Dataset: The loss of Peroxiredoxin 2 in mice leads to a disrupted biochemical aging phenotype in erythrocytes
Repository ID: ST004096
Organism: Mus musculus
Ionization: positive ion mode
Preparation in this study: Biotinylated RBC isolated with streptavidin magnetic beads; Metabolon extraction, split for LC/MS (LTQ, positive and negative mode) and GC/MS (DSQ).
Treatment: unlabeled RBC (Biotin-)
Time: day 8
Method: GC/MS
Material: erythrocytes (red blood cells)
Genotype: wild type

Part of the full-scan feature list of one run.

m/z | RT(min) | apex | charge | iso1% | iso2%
191.1 | 12.51 | 1.0e5 | - | - | -
217.2 | 12.52 | 2.4e5 | - | - | -
204.2 | 12.52 | 2.0e5 | - | - | -
72.2 | 12.52 | 1.8e5 | - | - | -
205.2 | 12.52 | 1.7e5 | - | - | -
206.1 | 12.52 | 1.0e5 | - | - | -
333.2 | 12.52 | 9.1e4 | 1 | 19 | -
299.1 | 12.52 | 7.0e4 | - | - | -
218.2 | 12.52 | 6.7e4 | - | - | -
103.1 | 12.52 | 6.4e4 | - | - | -
208.9 | 12.53 | 6.4e4 | - | - | -
69.0 | 12.58 | 1.4e5 | - | - | -
55.0 | 12.58 | 1.3e5 | - | - | -
96.0 | 12.58 | 1.3e5 | - | - | -
57.2 | 12.58 | 8.9e4 | - | - | -
56.1 | 12.58 | 8.3e4 | - | - | -
265.4 | 12.58 | 8.0e4 | 1 | 14 | -
68.2 | 12.58 | 6.9e4 | - | - | -
74.1 | 12.59 | 1.1e5 | - | - | -
105.1 | 12.59 | 7.8e4 | - | - | -
95.2 | 12.59 | 6.9e4 | - | - | -
117.1 | 12.60 | 2.1e5 | - | - | -
79.1 | 12.60 | 2.1e5 | - | - | -
67.1 | 12.60 | 1.7e5 | - | - | -
93.1 | 12.60 | 1.7e5 | - | - | -
91.1 | 12.60 | 1.4e5 | - | - | -
80.1 | 12.60 | 1.4e5 | - | - | -
106.1 | 12.60 | 1.2e5 | - | - | -
72.2 | 12.60 | 1.2e5 | - | - | -
148.1 | 12.60 | 1.1e5 | - | - | -
129.1 | 12.60 | 1.0e5 | - | - | -
77.1 | 12.60 | 9.1e4 | - | - | -
66.1 | 12.60 | 8.8e4 | - | - | -
92.1 | 12.60 | 7.4e4 | - | - | -
135.2 | 12.60 | 6.9e4 | - | - | -
78.1 | 12.60 | 6.5e4 | - | - | -
119.0 | 12.60 | 9.9e4 | - | - | -
81.1 | 12.60 | 9.5e4 | - | - | -
107.0 | 12.60 | 7.8e4 | - | - | -
76.0 | 12.60 | 7.5e4 | - | - | -
83.2 | 12.60 | 6.2e4 | - | - | -
129.3 | 12.60 | 6.1e4 | - | - | -
104.2 | 12.60 | 6.1e4 | - | - | -
209.1 | 12.61 | 1.1e5 | - | - | -
280.9 | 12.61 | 8.0e4 | - | - | -
206.0 | 12.61 | 6.7e4 | - | - | -
146.4 | 12.62 | 9.5e4 | - | - | -
94.8 | 12.62 | 6.9e4 | - | - | -
206.4 | 12.62 | 1.7e5 | - | - | -
257.2 | 12.62 | 1.1e5 | - | - | -
205.2 | 12.62 | 6.6e4 | - | - | -
57.2 | 12.64 | 6.4e4 | - | - | -
283.2 | 12.64 | 6.7e4 | - | - | -
147.5 | 12.65 | 9.4e4 | - | - | -
93.0 | 12.65 | 8.2e4 | - | - | -
55.2 | 12.66 | 9.9e4 | - | - | -
71.0 | 12.66 | 8.5e4 | - | - | -
74.0 | 12.66 | 8.4e4 | - | - | -
56.1 | 12.66 | 8.3e4 | - | - | -
67.1 | 12.66 | 6.5e4 | - | - | -
133.1 | 12.66 | 1.0e5 | - | - | -
69.1 | 12.66 | 8.7e4 | - | - | -
191.3 | 12.66 | 7.7e4 | - | - | -
128.9 | 12.66 | 6.2e4 | - | - | -
267.2 | 12.68 | 6.3e4 | - | - | -
131.2 | 12.68 | 6.2e4 | - | - | -
96.2 | 12.69 | 6.8e4 | - | - | -
298.8 | 12.70 | 7.1e4 | - | - | -
205.6 | 12.71 | 6.6e4 | - | - | -
318.2 | 12.72 | 8.9e4 | - | - | -
315.3 | 12.72 | 7.1e4 | 1 | 34 | 20
149.0 | 12.72 | 7.3e4 | - | - | -
72.7 | 12.73 | 2.7e5 | - | - | -
280.7 | 12.73 | 7.2e4 | - | - | -
55.1 | 12.74 | 6.7e4 | - | - | -
93.1 | 12.74 | 6.5e4 | - | - | -
282.1 | 12.74 | 6.4e4 | - | - | -
78.1 | 12.75 | 6.1e4 | - | - | -
299.2 | 12.75 | 9.1e4 | - | - | -
146.3 | 12.78 | 7.4e4 | - | - | -
299.2 | 12.81 | 1.4e5 | - | - | -
93.1 | 12.81 | 6.7e4 | - | - | -
191.1 | 12.81 | 1.1e5 | - | - | -
72.3 | 12.82 | 1.6e5 | - | - | -
208.1 | 12.83 | 1.8e5 | - | - | -
282.2 | 12.83 | 7.5e4 | - | - | -
192.0 | 12.83 | 6.5e4 | - | - | -
206.4 | 12.83 | 1.3e5 | - | - | -
221.1 | 12.84 | 6.2e4 | - | - | -
203.9 | 12.86 | 1.5e5 | - | - | -
205.2 | 12.86 | 1.4e5 | - | - | -
204.3 | 12.86 | 1.7e5 | - | - | -
217.1 | 12.86 | 1.3e5 | - | - | -
244.2 | 12.86 | 1.2e5 | - | - | -
146.3 | 12.86 | 9.7e4 | - | - | -
258.2 | 12.86 | 8.2e4 | - | - | -
133.1 | 12.87 | 8.8e4 | - | - | -
298.8 | 12.87 | 6.2e4 | - | - | -
355.1 | 12.89 | 6.9e4 | - | - | -
281.2 | 12.89 | 2.0e5 | - | - | -
